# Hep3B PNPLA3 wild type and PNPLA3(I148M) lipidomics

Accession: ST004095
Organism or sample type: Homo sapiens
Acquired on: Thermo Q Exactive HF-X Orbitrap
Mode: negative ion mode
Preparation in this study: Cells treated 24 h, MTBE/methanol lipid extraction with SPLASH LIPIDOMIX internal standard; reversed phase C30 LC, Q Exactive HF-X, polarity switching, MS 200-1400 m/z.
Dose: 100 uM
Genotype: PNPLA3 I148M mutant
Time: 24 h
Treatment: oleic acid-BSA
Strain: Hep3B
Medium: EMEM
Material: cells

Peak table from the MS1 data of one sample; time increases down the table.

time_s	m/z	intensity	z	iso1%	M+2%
1285	578.869	6.4e4	-	-	-
1285	763.606	5.1e4	-	-	-
1285	640.912	4.4e4	-	-	-
1285	600.930	4.0e4	-	-	-
1285	639.594	1.4e5	-	-	-
1285	513.452	9.1e4	-	-	-
1285	572.925	6.0e4	-	-	-
1285	646.857	5.0e4	-	-	-
1286	204.940	1.1e5	-	-	-
1286	410.952	7.4e4	-	-	-
1286	843.593	5.5e4	1	57	-
1286	668.627	4.7e4	-	-	-
1286	839.619	4.2e4	1	60	-
1286	352.988	3.7e4	-	-	-
1287	813.598	3.4e5	1	52	13
1287	797.603	1.7e5	1	53	-
1287	859.588	1.2e5	1	64	21
1287	762.602	1.0e5	-	-	-
1288	735.582	1.7e5	1	66	46
1288	584.533	1.0e5	-	-	-
1288	249.036	9.3e4	-	-	-
1288	793.630	8.9e4	1	51	-
1288	719.587	5.4e4	1	54	52
1289	715.614	6.7e4	-	-	-
1289	604.872	4.9e4	-	-	-
1290	294.950	3.4e5	-	-	-
1290	663.666	9.3e4	-	-	-
1290	612.565	7.3e4	1	32	-
1290	522.915	6.4e4	-	-	-
1290	248.936	5.3e4	-	-	-
1290	369.965	4.1e4	-	-	-
1290	542.487	3.9e4	-	-	-
1292	371.901	7.8e4	-	-	-
1293	985.845	2.5e5	1	80	30
1293	317.951	6.6e4	-	-	-
1293	248.927	5.7e4	-	-	-
1293	429.151	4.0e4	-	-	-
1293	267.010	1.7e5	-	-	-
1293	357.011	4.9e4	-	-	-
1294	959.829	1.2e5	1	87	-
1294	356.144	3.9e4	-	-	-
1294	805.580	3.7e4	-	-	-
1295	334.997	1.9e5	-	-	-
1295	214.365	7.1e4	-	-	-
1296	248.973	3.3e5	-	-	-
1296	248.945	2.7e5	-	-	-
1296	204.970	1.6e5	-	-	-
1296	247.820	1.0e5	-	-	-
1296	348.954	8.9e4	-	-	-
1296	248.941	8.6e4	-	-	-
1296	248.980	8.0e4	-	-	-
1296	407.169	6.7e4	-	-	-
1296	265.951	4.8e4	-	-	-
1297	248.975	2.0e5	-	-	-
1297	536.884	2.0e5	-	-	-
1297	249.033	2.0e5	-	-	-
1297	248.948	1.5e5	-	-	-
1297	569.515	7.7e4	-	-	-
1297	273.981	6.8e4	-	-	-
1297	369.965	5.4e4	-	-	-
1297	464.955	4.7e4	-	-	-
1297	396.968	4.0e4	-	-	-
1298	248.985	7.7e4	-	-	-
1298	231.985	5.2e4	-	-	-
1298	439.888	5.2e4	-	-	-
1298	376.904	4.7e4	-	-	-
1298	248.928	4.1e4	-	-	-
1299	300.975	1.9e5	-	-	-
1299	374.907	1.3e5	-	-	-
1299	430.069	7.6e4	-	-	-
1299	367.961	6.0e4	-	-	-
1299	248.932	5.8e4	-	-	-
1299	444.891	4.3e4	-	-	-
1299	324.968	4.2e4	-	-	-
1299	571.476	4.2e4	-	-	-
1299	532.943	3.9e4	-	-	-
1300	583.531	2.4e5	-	-	-
1300	528.470	1.7e5	1	20	-
1300	611.562	1.7e5	-	-	-
1300	500.439	1.2e5	-	-	-
1300	436.949	1.1e5	-	-	-
1300	667.625	9.3e4	-	-	-
1300	859.587	8.8e4	1	62	-
1300	762.602	8.6e4	1	37	-
1300	695.655	8.0e4	-	-	-
1300	793.630	7.3e4	-	-	-
1300	473.283	7.0e4	-	-	-
1300	640.912	5.0e4	-	-	-
1300	604.872	4.6e4	-	-	-
1300	672.860	4.2e4	-	-	-
1300	751.718	3.9e4	-	-	-
1300	352.988	3.9e4	-	-	-
1300	503.936	3.8e4	-	-	-
1301	504.937	3.2e5	1	10	-
1301	274.977	2.4e5	-	-	-
1301	813.598	2.0e5	-	-	-
1301	735.582	1.8e5	-	-	-
1301	656.886	1.7e5	-	-	-
1301	249.030	1.2e5	-	-	-
1301	797.603	9.3e4	1	57	-
1301	410.952	8.2e4	-	-	-
1301	333.938	7.1e4	-	-	-
1301	640.596	6.8e4	-	-	-
1301	578.869	6.7e4	-	-	-
1301	510.881	6.3e4	-	-	-
1301	723.686	5.5e4	-	-	-
1301	546.927	4.9e4	-	-	-
1301	572.925	4.8e4	-	-	-
1301	674.935	4.7e4	-	-	-
1301	625.577	4.4e4	-	-	-
1302	442.894	1.1e5	-	-	-
1302	538.960	1.0e5	-	-	-
1302	719.587	6.1e4	-	-	-
1302	606.948	5.9e4	-	-	-
1302	401.926	5.0e4	-	-	-
1302	460.944	3.8e4	-	-	-
1302	308.916	6.2e4	-	-	-
1302	488.893	4.8e4	-	-	-
1303	677.682	1.2e5	-	-	-
1303	241.996	9.3e4	-	-	-
1303	203.928	5.0e4	-	-	-
1303	242.995	4.6e4	-	-	-
1303	636.638	3.9e4	-	-	-
1304	1000.863	4.2e4	-	-	-
1304	999.861	4.1e4	-	-	-
1305	226.966	1.1e5	-	-	-
1307	404.929	5.5e4	-	-	-
1307	336.942	4.9e4	-	-	-
1308	973.845	4.1e4	1	80	-
1309	775.791	4.7e4	-	-	-
1310	705.713	1.2e5	-	-	-
1310	691.698	9.6e4	1	61	-
1310	607.604	9.3e4	-	-	-
1310	594.592	6.2e4	-	-	-
1310	678.685	5.5e4	-	-	-
1310	531.409	5.4e4	-	-	-
1310	580.576	4.9e4	-	-	-
1310	734.748	4.3e4	-	-	-
1310	803.823	4.1e4	1	67	-
1310	325.184	1.5e5	-	-	-
1311	306.919	2.0e5	-	-	-
1311	333.938	6.8e4	-	-	-
1311	761.776	5.3e4	-	-	-
1311	242.995	5.0e4	-	-	-
1311	739.719	4.2e4	-	-	-
1311	556.881	3.8e4	-	-	-
1311	817.839	3.7e4	1	59	-
1312	311.169	2.2e5	-	-	-
1312	241.996	1.4e5	2	20	-
1312	339.200	1.0e5	-	-	-
1312	468.897	1.0e5	-	-	-
1312	733.745	8.9e4	-	-	-
1312	524.513	7.7e4	-	-	-
1312	719.729	7.4e4	1	58	-
1312	486.997	7.4e4	-	-	-
1312	559.440	6.8e4	-	-	-
1312	706.717	6.6e4	1	30	-
1312	747.760	6.3e4	1	58	-
1312	804.577	6.3e4	-	-	-
1312	214.365	5.8e4	-	-	-
1312	830.593	5.2e4	-	-	-
1312	486.003	4.4e4	-	-	-
1312	575.435	4.1e4	-	-	-
1312	464.955	4.0e4	-	-	-
1312	1123.936	3.9e4	-	-	-
1312	368.890	3.7e4	-	-	-
1312	248.969	3.7e4	-	-	-
1312	465.431	3.6e4	-	-	-
1313	240.929	4.3e4	-	-	-
1314	402.985	1.7e5	-	-	-
1314	1013.876	1.1e5	1	68	-
1315	218.878	7.1e4	-	-	-
1315	324.969	4.6e4	-	-	-
1315	396.968	3.6e4	-	-	-
1316	373.050	4.2e4	-	-	-
1317	286.027	1.9e5	-	-	-
1317	204.970	1.3e5	-	-	-
1317	250.109	9.9e4	-	-	-
1317	296.893	9.8e4	-	-	-
1317	430.069	7.3e4	-	-	-
1317	359.071	6.0e4	-	-	-
1317	357.011	4.6e4	-	-	-
1317	312.888	3.7e4	-	-	-
1318	247.820	9.9e4	-	-	-
1318	348.954	7.7e4	-	-	-
1318	230.986	4.1e4	-	-	-
1319	401.925	5.5e4	-	-	-
1319	430.927	5.1e4	-	-	-
1319	392.956	4.9e4	-	-	-
1319	248.931	4.8e4	-	-	-
1319	453.926	4.3e4	-	-	-
1319	987.860	4.2e4	-	-	-
1319	298.957	4.0e4	-	-	-
1320	265.951	5.2e4	-	-	-
1320	367.961	4.9e4	-	-	-
1320	469.913	4.8e4	-	-	-
1320	521.913	2.8e5	-	-	-
1320	536.884	1.7e5	-	-	-
1320	249.029	1.2e5	-	-	-
1320	376.904	6.9e4	-	-	-
1320	226.911	3.8e4	-	-	-
1320	297.162	3.7e4	-	-	-
1321	248.985	6.2e4	-	-	-
1321	352.988	4.3e4	-	-	-
1321	458.868	3.7e4	-	-	-
1321	506.982	3.6e4	-	-	-
1322	504.937	3.0e5	1	13	-
1322	473.283	6.5e4	-	-	-
1323	522.915	7.2e4	-	-	-
1324	248.980	4.8e4	-	-	-
1326	407.169	5.5e4	-	-	-
1326	640.912	4.9e4	-	-	-
1327	742.633	4.3e4	-	-	-
1328	751.717	4.1e4	-	-	-
1328	482.336	4.0e4	-	-	-
1329	793.630	1.4e5	1	58	-
1330	723.686	5.9e4	1	68	-
1331	797.603	3.1e5	1	52	17
1331	859.588	1.7e5	1	64	-
1331	843.593	9.0e4	1	72	-
1333	1096.857	4.5e4	-	-	-
1335	528.931	3.8e4	-	-	-
1335	762.779	3.8e4	-	-	-
1336	470.972	1.4e5	-	-	-
1336	442.894	1.2e5	-	-	-
1336	538.960	1.2e5	-	-	-
1336	241.996	1.0e5	-	-	-
1336	460.944	4.8e4	-	-	-
1336	444.891	4.1e4	-	-	-
1336	242.995	3.7e4	-	-	-
1336	265.951	3.7e4	-	-	-
1337	374.907	1.4e5	-	-	-
1338	248.888	1.2e5	-	-	-
1338	249.036	1.0e5	-	-	-
1338	248.980	6.8e4	-	-	-
1338	295.951	5.5e4	-	-	-
1338	248.885	1.0e5	-	-	-
1338	435.894	5.7e4	-	-	-
1339	248.936	4.4e4	-	-	-
1340	505.940	3.7e4	-	-	-
1341	274.977	2.6e5	-	-	-
1341	481.333	1.0e5	-	-	-
1341	606.947	7.9e4	-	-	-
1341	410.952	7.5e4	-	-	-
1341	273.981	6.9e4	-	-	-
1341	566.901	4.2e4	-	-	-
1342	572.925	7.2e4	-	-	-
1342	546.927	4.7e4	-	-	-
1344	280.898	6.9e4	-	-	-
1344	231.985	4.7e4	-	-	-
1344	312.888	4.0e4	-	-	-
1345	510.882	8.3e4	-	-	-
1345	674.935	6.9e4	-	-	-
1345	646.857	5.6e4	-	-	-
1345	810.910	3.8e4	-	-	-
1345	596.918	4.1e4	-	-	-
1345	229.090	3.9e4	-	-	-
1345	537.902	3.9e4	-	-	-
1346	578.869	7.7e4	-	-	-
1346	229.906	7.2e4	-	-	-
1347	364.880	5.3e4	-	-	-
1350	244.901	2.0e5	-	-	-
1350	214.368	4.2e4	-	-	-
1358	742.923	4.6e4	-	-	-
1362	214.363	5.7e4	-	-	-
1364	226.965	5.3e4	-	-	-
1364	779.748	3.9e4	-	-	-
1364	831.855	3.9e4	-	-	-
1366	297.153	8.5e4	-	-	-
1366	248.941	4.7e4	-	-	-
1366	688.958	3.6e4	-	-	-
1367	295.951	5.3e4	-	-	-
1367	714.845	4.8e4	-	-	-
1368	249.033	7.4e4	-	-	-
1368	248.891	6.2e4	-	-	-
1369	621.475	4.1e4	-	-	-
1372	272.020	3.8e4	-	-	-
1379	249.029	4.0e4	-	-	-
1383	649.512	5.3e4	-	-	-
1384	774.645	4.0e4	-	-	-
1386	585.535	3.9e4	-	-	-
1388	815.605	1.3e5	-	-	-
1388	716.617	4.3e4	-	-	-
1388	823.623	3.8e4	-	-	-
1389	781.608	4.5e4	1	70	-
1390	667.625	1.1e5	-	-	-
1391	713.538	4.1e4	-	-	-
1393	1079.858	4.1e4	-	-	-
1393	724.690	3.8e4	-	-	-
1394	778.638	5.7e4	-	-	-
1394	812.585	4.0e4	-	-	-
1395	844.596	1.1e5	1	35	-
1395	841.628	4.3e4	-	-	-
1396	709.647	2.7e5	-	-	-
1396	830.593	4.1e4	-	-	-
1396	795.588	3.6e4	-	-	-
1398	214.366	7.0e4	-	-	-
1399	260.036	3.7e4	-	-	-
1400	513.434	4.9e4	-	-	-
1400	566.901	3.9e4	-	-	-
1401	537.525	2.3e5	1	41	-
1401	248.972	2.2e5	-	-	-
1401	249.034	8.3e4	-	-	-
1401	204.970	7.5e4	-	-	-
1401	497.440	4.5e4	-	-	-
1401	650.654	4.3e4	-	-	-
1401	567.537	4.1e4	-	-	-
1401	451.416	3.8e4	-	-	-
1401	509.494	3.0e5	1	35	-
1401	495.479	2.9e5	1	36	-
1401	425.400	2.5e5	1	33	-
1401	523.510	2.2e5	-	-	-
1401	397.369	2.2e5	1	31	-
1401	713.621	1.8e5	1	59	-
1401	609.558	1.7e5	1	44	-
1401	551.541	1.6e5	1	42	-
1401	565.557	1.5e5	1	47	-
1401	710.650	1.4e5	1	27	-
1401	411.384	1.4e5	-	-	-
1401	593.588	1.3e5	-	-	-
1401	727.600	1.3e5	-	-	-
1401	483.442	1.2e5	1	33	-
1401	498.153	8.3e4	-	-	-
1401	757.647	8.1e4	1	70	-
1401	511.473	7.8e4	-	-	-
1401	635.635	7.6e4	1	59	-
1401	486.997	7.0e4	-	-	-
1401	587.472	6.5e4	-	-	-
1401	383.353	6.3e4	-	-	-
1401	539.505	5.5e4	1	37	-
1401	608.608	5.3e4	-	-	-
1401	280.898	4.9e4	-	-	-
1401	203.929	4.9e4	-	-	-
1401	615.503	4.4e4	-	-	-
1401	465.431	4.3e4	-	-	-
1401	525.490	4.2e4	-	-	-
1401	549.526	3.9e4	-	-	-
1401	522.915	3.8e4	-	-	-
1401	386.940	3.8e4	-	-	-
1402	467.447	3.5e5	1	41	-
1402	439.416	2.6e5	1	38	-
1402	241.996	1.5e5	2	22	-
1402	579.572	1.1e5	-	-	-
1402	248.945	9.0e4	-	-	-
1402	248.888	8.8e4	-	-	-
1402	455.411	8.7e4	-	-	-
1402	296.893	7.8e4	-	-	-
1402	242.994	7.0e4	-	-	-
1402	582.531	6.8e4	-	-	-
1402	677.682	6.4e4	-	-	-
1402	817.839	5.5e4	-	-	-
1402	277.145	5.3e4	-	-	-
1402	373.050	3.7e4	-	-	-
1403	789.807	4.8e4	-	-	-
1403	740.848	4.6e4	-	-	-
1404	214.368	6.4e4	-	-	-
1404	773.642	5.8e4	-	-	-
1404	312.172	5.1e4	-	-	-
1404	622.623	4.8e4	-	-	-
1404	553.502	4.5e4	-	-	-
1404	723.627	4.2e4	-	-	-
1404	664.670	3.6e4	-	-	-
1405	702.588	1.5e5	-	-	-
1405	637.590	6.2e4	-	-	-
1406	810.910	3.8e4	-	-	-
1407	214.363	7.2e4	-	-	-
1409	457.388	9.7e4	-	-	-
1409	695.656	8.7e4	-	-	-
1409	685.589	5.0e4	-	-	-
1409	529.471	4.6e4	-	-	-
1411	213.911	7.2e4	-	-	-
1416	795.588	5.9e4	-	-	-
1417	462.323	7.2e4	-	-	-
1421	543.445	3.9e4	-	-	-
1422	214.367	5.3e4	-	-	-
1422	812.586	5.2e4	-	-	-
1423	738.583	7.1e4	-	-	-
1423	658.478	3.8e4	-	-	-
1425	210.916	4.3e4	-	-	-
1426	500.439	1.5e5	-	-	-
1426	770.574	6.8e4	1	55	-
1426	724.689	4.0e4	-	-	-
1426	678.547	3.6e4	-	-	-
1428	715.613	9.9e4	-	-	-
1428	265.148	4.8e4	-	-	-
1428	686.592	3.8e4	-	-	-
1428	743.633	4.7e4	-	-	-
1428	1079.859	3.6e4	1	77	-
1429	525.471	5.5e4	-	-	-
1429	456.414	3.8e4	-	-	-
1429	655.572	3.6e4	-	-	-
1430	584.534	1.3e5	-	-	-
1430	744.599	9.8e4	-	-	-
1430	499.418	5.2e4	-	-	-
1430	741.569	4.1e4	-	-	-
1431	541.464	5.7e4	-	-	-
1433	1012.875	7.4e4	-	-	-
1434	299.980	3.8e4	-	-	-
1434	774.645	3.7e4	-	-	-
1435	839.619	1.2e5	-	-	-
